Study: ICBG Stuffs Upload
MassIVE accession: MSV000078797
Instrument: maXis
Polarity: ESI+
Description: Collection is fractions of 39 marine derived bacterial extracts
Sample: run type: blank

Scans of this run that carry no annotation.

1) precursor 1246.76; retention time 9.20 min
mass | Int. [%]
226.95 | 100
634.87 | 66
329.24 | 51
566.88 | 43
430.92 | 40
362.92 | 38
109.24 | 37
131.99 | 35
635.49 | 33
566.83 | 30
90.98 | 30
321.15 | 29
622.79 | 28
863.39 | 28
430.99 | 27
432.92 | 27
752.39 | 27
636.07 | 26

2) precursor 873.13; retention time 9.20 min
mass | Int. [%]
226.95 | 100
329.24 | 56
362.92 | 26
158.96 | 21
465.22 | 21
430.91 | 20
601.79 | 19
330.26 | 16
837.58 | 15
420.82 | 15
314.22 | 15
337.17 | 15
706.39 | 14
464.88 | 14
109.99 | 13
230.96 | 13
58.47 | 13
294.18 | 13

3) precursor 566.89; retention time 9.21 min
mass | Int. [%]
158.97 | 100
226.95 | 72
295.11 | 14
521.33 | 13
67.40 | 13
90.98 | 13
129.36 | 12
158.92 | 11
228.95 | 11
226.79 | 11
227.96 | 11
84.33 | 11
430.96 | 11
199.11 | 10
125.03 | 10
195.02 | 10
253.22 | 10
95.20 | 9

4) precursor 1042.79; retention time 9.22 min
mass | Int. [%]
226.95 | 100
430.92 | 34
158.97 | 33
362.93 | 31
227.95 | 26
498.93 | 24
588.45 | 19
570.89 | 18
866.62 | 17
281.54 | 16
294.95 | 15
362.97 | 15
202.42 | 14
608.98 | 14
474.86 | 14
477.30 | 13
686.44 | 13
781.65 | 13

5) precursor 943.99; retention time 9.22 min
mass | Int. [%]
226.95 | 100
430.91 | 93
329.25 | 47
302.22 | 41
601.19 | 40
177.93 | 40
299.20 | 36
391.13 | 36
842.21 | 36
276.17 | 35
728.80 | 33
298.93 | 32
488.81 | 32
510.82 | 31
419.30 | 30
465.29 | 30
174.96 | 29
242.93 | 29

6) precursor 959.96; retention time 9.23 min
mass | Int. [%]
226.95 | 100
406.90 | 53
158.96 | 52
174.94 | 51
295.16 | 51
477.33 | 51
366.04 | 49
942.99 | 46
160.97 | 45
446.74 | 45
481.20 | 45
362.93 | 44
853.78 | 44
227.95 | 43
319.22 | 43
298.92 | 41
502.90 | 41
593.85 | 39

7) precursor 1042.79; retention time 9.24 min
mass | Int. [%]
226.95 | 100
362.92 | 38
430.91 | 30
158.96 | 21
498.91 | 14
785.02 | 14
289.90 | 13
634.90 | 13
174.95 | 12
598.54 | 12
68.88 | 12
294.93 | 12
573.57 | 12
367.92 | 11
90.98 | 11
276.10 | 11
159.00 | 11
251.11 | 10

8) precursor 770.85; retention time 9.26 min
mass | Int. [%]
226.95 | 100
158.96 | 33
294.94 | 21
362.92 | 12
227.95 | 11
704.46 | 10
158.81 | 10
545.39 | 10
60.74 | 9
165.87 | 9
212.08 | 9
128.52 | 9
235.13 | 9
655.71 | 9
572.78 | 9
218.85 | 9
454.81 | 9
550.35 | 9

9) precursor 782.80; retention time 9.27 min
mass | Int. [%]
238.90 | 100
158.96 | 73
588.81 | 67
180.94 | 62
162.94 | 57
466.84 | 53
779.57 | 53
174.94 | 52
390.85 | 52
782.76 | 49
478.82 | 47
592.82 | 47
783.18 | 47
330.89 | 46
392.83 | 46
578.74 | 45
672.47 | 45
186.30 | 44

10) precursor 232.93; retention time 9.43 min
mass | Int. [%]
140.92 | 100
116.94 | 70
172.91 | 60
153.92 | 54
152.97 | 53
200.94 | 53
134.95 | 52
158.93 | 51
232.86 | 48
54.97 | 47
139.89 | 46
148.42 | 46
223.01 | 46
167.92 | 45
138.96 | 44
168.90 | 44
208.94 | 44
217.93 | 44

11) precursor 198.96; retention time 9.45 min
mass | Int. [%]
156.98 | 100
138.96 | 79
174.98 | 67
178.95 | 62
168.93 | 55
158.97 | 54
110.19 | 53
178.92 | 53
195.00 | 51
117.94 | 50
84.94 | 48
96.52 | 48
129.98 | 48
173.93 | 48
120.96 | 47
176.97 | 47
117.93 | 46
161.93 | 43

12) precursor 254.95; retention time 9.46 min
mass | Int. [%]
140.93 | 100
151.47 | 58
186.91 | 57
172.44 | 55
231.43 | 55
234.63 | 52
183.91 | 51
206.94 | 51
234.95 | 50
139.01 | 48
204.88 | 48
235.47 | 48
198.93 | 47
173.93 | 46
183.72 | 46
184.95 | 45
177.93 | 43
249.44 | 43

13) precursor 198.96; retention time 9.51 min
mass | Int. [%]
174.99 | 100
156.98 | 58
158.97 | 58
138.95 | 57
140.96 | 57
138.97 | 49
135.95 | 40
168.94 | 40
194.99 | 40
173.92 | 36
115.98 | 33
137.01 | 33
100.61 | 31
57.23 | 30
145.78 | 30
176.98 | 30
194.91 | 29
150.91 | 28

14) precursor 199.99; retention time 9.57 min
mass | Int. [%]
158.97 | 100
138.96 | 61
120.95 | 45
176.99 | 41
174.98 | 38
139.96 | 33
156.97 | 26
110.52 | 24
195.92 | 23
118.94 | 21
126.95 | 21
175.97 | 20
188.94 | 19
106.99 | 19
160.99 | 19
46.70 | 18
112.94 | 18
87.10 | 18

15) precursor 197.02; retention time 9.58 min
mass | Int. [%]
174.97 | 100
156.96 | 90
176.98 | 65
140.96 | 58
157.00 | 51
120.96 | 48
143.95 | 40
135.98 | 39
51.41 | 37
138.95 | 37
68.95 | 35
120.94 | 34
157.96 | 34
122.95 | 32
45.52 | 32
116.97 | 32
168.94 | 30
186.93 | 30

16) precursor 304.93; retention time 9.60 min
mass | Int. [%]
237.88 | 100
227.88 | 67
265.92 | 66
245.89 | 58
224.90 | 43
197.89 | 39
263.90 | 38
200.95 | 37
129.10 | 34
223.41 | 33
192.92 | 32
256.90 | 32
86.21 | 31
204.69 | 31
242.52 | 30
264.91 | 30
180.87 | 29
263.39 | 29

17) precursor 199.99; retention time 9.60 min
mass | Int. [%]
122.95 | 100
176.97 | 43
120.95 | 35
156.97 | 34
86.11 | 30
191.95 | 26
113.96 | 25
159.95 | 25
86.19 | 25
127.01 | 25
142.47 | 25
175.97 | 24
143.65 | 24
178.92 | 24
100.93 | 23
138.95 | 23
133.08 | 22
140.96 | 22

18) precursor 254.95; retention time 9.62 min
mass | Int. [%]
183.91 | 100
168.92 | 55
185.93 | 53
198.93 | 53
165.90 | 49
167.92 | 47
199.93 | 42
132.90 | 42
223.29 | 41
61.25 | 35
182.42 | 35
252.95 | 35
179.41 | 33
128.95 | 32
190.42 | 32
193.91 | 31
240.93 | 31
200.97 | 30

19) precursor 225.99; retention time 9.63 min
mass | Int. [%]
156.97 | 100
174.98 | 90
83.41 | 73
184.97 | 64
150.43 | 63
156.94 | 63
178.96 | 61
172.96 | 56
200.95 | 55
163.94 | 52
165.92 | 52
118.94 | 51
169.94 | 51
178.44 | 51
173.09 | 50
185.93 | 49
166.97 | 48
129.07 | 46

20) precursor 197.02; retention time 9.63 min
mass | Int. [%]
156.96 | 100
174.97 | 73
176.98 | 49
120.95 | 44
138.96 | 42
157.97 | 34
65.39 | 32
168.92 | 31
86.53 | 30
170.95 | 29
160.44 | 28
138.77 | 27
156.64 | 27
194.99 | 27
116.98 | 26
163.97 | 26
128.90 | 25
116.93 | 24

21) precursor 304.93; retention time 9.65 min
mass | Int. [%]
209.87 | 100
237.89 | 91
227.88 | 69
264.91 | 69
245.90 | 54
225.90 | 52
215.89 | 46
271.94 | 41
217.18 | 40
70.94 | 39
137.51 | 37
225.95 | 36
244.41 | 36
250.90 | 35
161.72 | 34
247.89 | 34
240.06 | 33
263.87 | 33

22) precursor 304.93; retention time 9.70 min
mass | Int. [%]
263.91 | 100
245.90 | 80
227.91 | 67
244.41 | 44
237.88 | 35
101.69 | 35
144.87 | 33
238.89 | 33
122.79 | 32
169.05 | 31
203.79 | 30
264.90 | 30
207.87 | 29
225.89 | 29
265.91 | 29
281.92 | 29
202.88 | 28
235.88 | 28

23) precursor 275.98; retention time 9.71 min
mass | Int. [%]
198.93 | 100
234.95 | 82
234.98 | 61
199.93 | 58
216.95 | 56
252.96 | 51
167.92 | 47
217.94 | 44
254.97 | 36
103.15 | 35
274.14 | 32
166.09 | 32
130.92 | 30
220.92 | 28
183.91 | 28
162.98 | 27
173.93 | 27
208.92 | 27

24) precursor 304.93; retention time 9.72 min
mass | Int. [%]
263.90 | 100
237.88 | 37
227.89 | 36
264.91 | 23
255.89 | 19
245.90 | 17
258.94 | 17
197.88 | 16
301.92 | 16
185.91 | 15
251.91 | 15
186.93 | 15
166.96 | 15
206.92 | 15
213.75 | 15
216.91 | 15
236.92 | 15
237.91 | 15

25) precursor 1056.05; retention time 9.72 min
mass | Int. [%]
943.97 | 100
944.01 | 65
900.00 | 44
135.06 | 42
377.87 | 41
333.22 | 39
845.54 | 36
1052.64 | 36
944.12 | 32
269.36 | 30
865.75 | 26
944.97 | 24
929.61 | 23
1000.52 | 22
138.56 | 21
932.55 | 21
945.01 | 20
945.12 | 18

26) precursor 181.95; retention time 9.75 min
mass | Int. [%]
133.98 | 100
152.95 | 52
124.97 | 45
140.97 | 45
154.91 | 45
170.96 | 43
60.37 | 41
134.96 | 38
122.95 | 36
168.90 | 33
176.98 | 32
97.97 | 29
156.97 | 27
125.06 | 18
143.98 | 11
98.16 | 11
161.36 | 10
125.87 | 8

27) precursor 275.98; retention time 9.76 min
mass | Int. [%]
198.93 | 100
234.95 | 80
216.94 | 51
183.91 | 50
201.92 | 50
168.92 | 37
208.93 | 36
167.92 | 35
213.92 | 30
252.97 | 28
261.93 | 27
235.95 | 27
160.91 | 26
78.81 | 25
231.93 | 25
72.80 | 25
185.97 | 25
233.91 | 25

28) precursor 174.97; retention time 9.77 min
mass | Int. [%]
140.96 | 100
156.98 | 77
156.96 | 75
120.95 | 61
135.10 | 58
138.96 | 58
120.96 | 55
134.94 | 54
154.90 | 53
135.00 | 48
133.98 | 46
151.90 | 43
116.93 | 40
174.98 | 35
57.18 | 27
55.44 | 14

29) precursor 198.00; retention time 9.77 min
mass | Int. [%]
156.97 | 100
120.95 | 77
138.95 | 65
192.98 | 36
174.98 | 33
140.96 | 30
89.93 | 29
157.97 | 29
159.97 | 27
117.72 | 26
130.04 | 26
154.97 | 25
79.83 | 24
117.93 | 24
158.96 | 23
168.96 | 22
134.96 | 21
167.19 | 21

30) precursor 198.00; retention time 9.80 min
mass | Int. [%]
138.96 | 100
174.98 | 93
156.96 | 79
161.96 | 60
140.97 | 48
176.98 | 48
120.95 | 38
145.51 | 37
65.19 | 33
152.95 | 33
88.06 | 31
85.37 | 29
122.97 | 29
163.95 | 28
178.92 | 28
158.98 | 27
96.74 | 27
162.97 | 26

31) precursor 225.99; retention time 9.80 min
mass | Int. [%]
156.98 | 100
104.96 | 90
166.96 | 87
184.97 | 75
146.92 | 65
71.79 | 62
120.95 | 61
163.95 | 58
117.94 | 57
102.02 | 54
204.44 | 54
142.95 | 52
175.01 | 52
195.34 | 52
148.95 | 51
167.92 | 51
163.93 | 49
174.99 | 49

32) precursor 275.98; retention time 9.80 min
mass | Int. [%]
234.95 | 100
216.94 | 61
183.91 | 50
198.93 | 34
201.92 | 33
252.96 | 30
165.89 | 26
203.94 | 24
194.08 | 23
199.43 | 23
168.89 | 22
155.12 | 20
237.93 | 20
221.90 | 19
236.94 | 19
191.92 | 18
204.41 | 18
199.93 | 17

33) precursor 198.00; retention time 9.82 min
mass | Int. [%]
174.98 | 100
156.97 | 89
158.97 | 54
138.96 | 45
175.97 | 43
176.98 | 32
142.35 | 30
116.93 | 29
171.55 | 28
106.99 | 28
54.36 | 27
123.12 | 27
101.66 | 25
122.95 | 24
107.89 | 23
157.97 | 23
174.86 | 23
177.00 | 23

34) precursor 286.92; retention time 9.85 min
mass | Int. [%]
226.93 | 100
263.91 | 80
227.89 | 78
234.96 | 67
235.95 | 50
123.13 | 43
259.90 | 43
237.87 | 43
265.90 | 41
159.22 | 40
186.93 | 40
229.91 | 40
245.41 | 40
268.43 | 39
204.96 | 38
245.89 | 38
260.95 | 38
140.90 | 37

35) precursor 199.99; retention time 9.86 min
mass | Int. [%]
140.96 | 100
176.98 | 77
138.96 | 47
175.98 | 46
156.98 | 40
158.97 | 37
174.99 | 27
195.91 | 27
120.95 | 27
117.01 | 25
140.98 | 24
149.08 | 23
159.01 | 22
57.15 | 21
116.99 | 21
57.16 | 21
128.96 | 21
178.92 | 20

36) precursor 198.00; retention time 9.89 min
mass | Int. [%]
174.98 | 100
156.97 | 69
158.98 | 53
122.95 | 47
176.98 | 45
120.95 | 38
138.96 | 36
134.94 | 31
159.97 | 29
60.88 | 22
139.96 | 22
79.37 | 21
116.52 | 21
117.92 | 19
127.39 | 19
65.08 | 19
157.97 | 19
187.93 | 19

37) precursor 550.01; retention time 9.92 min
mass | Int. [%]
115.96 | 100
133.97 | 58
341.93 | 51
100.30 | 42
121.95 | 40
156.00 | 40
248.92 | 38
251.38 | 38
386.47 | 37
395.48 | 37
226.98 | 36
381.80 | 36
527.31 | 36
527.78 | 35
113.96 | 35
141.75 | 35
328.87 | 35
365.47 | 35

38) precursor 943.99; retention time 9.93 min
mass | Int. [%]
943.99 | 100
684.99 | 35
255.44 | 31
578.67 | 30
452.00 | 28
749.19 | 27
742.12 | 26
341.96 | 25
451.52 | 24
733.23 | 24
703.59 | 22
944.07 | 20
107.97 | 20
740.19 | 20
257.96 | 19
833.26 | 18
680.70 | 17
769.61 | 17

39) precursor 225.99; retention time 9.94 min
mass | Int. [%]
138.96 | 100
148.94 | 51
120.95 | 49
55.73 | 37
179.95 | 35
187.45 | 33
72.62 | 31
184.01 | 31
203.93 | 31
116.97 | 31
158.97 | 31
184.97 | 31
120.93 | 30
139.10 | 30
61.13 | 29
101.79 | 29
158.99 | 29
49.63 | 29

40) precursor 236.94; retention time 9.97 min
mass | Int. [%]
168.92 | 100
216.94 | 80
198.93 | 74
234.95 | 74
199.93 | 51
128.97 | 50
134.94 | 46
73.73 | 46
148.95 | 45
160.92 | 43
104.96 | 42
216.92 | 42
132.93 | 41
51.24 | 41
211.92 | 41
170.92 | 40
236.95 | 40
134.91 | 39

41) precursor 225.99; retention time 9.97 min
mass | Int. [%]
138.96 | 100
120.95 | 71
184.97 | 64
187.97 | 51
105.94 | 48
160.92 | 47
166.99 | 46
190.45 | 45
124.94 | 44
180.94 | 44
142.98 | 43
56.44 | 42
138.91 | 41
150.62 | 41
158.89 | 41
173.96 | 40
122.98 | 38
116.93 | 37

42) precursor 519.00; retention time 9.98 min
mass | Int. [%]
321.92 | 100
454.03 | 72
248.92 | 70
377.48 | 67
434.12 | 66
455.34 | 66
383.28 | 64
135.98 | 63
170.98 | 63
247.00 | 63
348.90 | 63
433.94 | 63
61.33 | 62
276.98 | 62
255.46 | 61
458.95 | 61
150.97 | 60
235.47 | 60

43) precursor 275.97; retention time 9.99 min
mass | Int. [%]
234.95 | 100
216.94 | 54
198.93 | 48
183.91 | 42
213.93 | 28
235.95 | 25
165.91 | 25
180.92 | 22
229.92 | 21
178.93 | 20
100.07 | 19
256.92 | 19
160.92 | 18
174.42 | 18
226.03 | 17
63.67 | 16
165.89 | 16
168.93 | 16

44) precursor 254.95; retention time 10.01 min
mass | Int. [%]
234.96 | 100
198.93 | 87
216.94 | 73
252.95 | 69
168.92 | 52
149.91 | 50
54.11 | 50
48.59 | 45
236.95 | 43
158.80 | 40
193.92 | 39
216.72 | 39
161.14 | 38
208.93 | 38
209.93 | 36
151.91 | 36
180.91 | 36
201.92 | 36

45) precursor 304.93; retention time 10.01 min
mass | Int. [%]
263.90 | 100
245.89 | 60
237.88 | 43
209.87 | 33
227.89 | 33
222.96 | 26
202.81 | 23
116.93 | 23
200.38 | 22
261.12 | 22
143.11 | 22
238.88 | 21
146.86 | 20
281.92 | 20
198.39 | 19
210.87 | 19
304.94 | 19
152.99 | 19
